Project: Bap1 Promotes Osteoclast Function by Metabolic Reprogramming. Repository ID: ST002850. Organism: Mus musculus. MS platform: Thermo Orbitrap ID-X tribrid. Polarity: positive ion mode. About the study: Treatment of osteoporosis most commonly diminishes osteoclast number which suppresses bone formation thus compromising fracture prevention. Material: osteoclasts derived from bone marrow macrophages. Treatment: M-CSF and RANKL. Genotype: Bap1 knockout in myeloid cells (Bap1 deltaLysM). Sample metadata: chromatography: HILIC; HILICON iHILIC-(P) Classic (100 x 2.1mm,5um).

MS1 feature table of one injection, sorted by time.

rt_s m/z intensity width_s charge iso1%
151 468.066 3.3e4 12 - -
151 214.144 3.3e4 84 - -
151 196.133 2.6e4 110 - -
151 312.111 1.7e4 13 - -
151 147.113 1.6e4 45 - -
151 156.077 1.4e4 18 - -
151 272.150 1.3e4 32 - -
152 137.059 1.1e5 14 - -
152 173.479 9.1e4 14 - -
152 136.065 9.0e4 14 - -
152 166.097 6.0e4 153 - -
152 136.066 3.6e4 13 - -
152 136.067 3.2e4 11 - -
152 268.122 3.0e4 12 - -
152 160.062 2.4e4 9 - -
152 268.082 1.6e4 11 - -
152 109.051 1.6e4 16 - -
152 169.097 1.3e4 62 - -
152 404.264 1.3e4 77 - -
154 368.137 3.2e4 9 - -
154 125.107 2.7e4 116 - -
154 450.055 2.4e4 16 - -
154 139.075 1.8e4 68 - -
154 141.091 1.4e4 96 - -
154 408.259 1.2e4 27 - -
156 227.125 1.1e5 11 - -
156 104.107 3.6e4 20 - -
156 148.087 1.4e4 14 - -
156 152.107 9.9e3 57 - -
158 125.071 8.4e4 84 - -
158 115.063 3.4e4 14 - -
158 325.154 1.7e4 13 - -
158 142.061 1.3e4 26 - -
158 139.123 9.0e3 29 - -
158 112.076 8.6e3 37 - -
158 127.039 8.3e3 15 - -
160 114.069 5.9e4 11 - -
160 124.076 3.3e4 128 - -
160 506.150 2.8e4 15 - -
160 128.071 1.3e4 15 - -
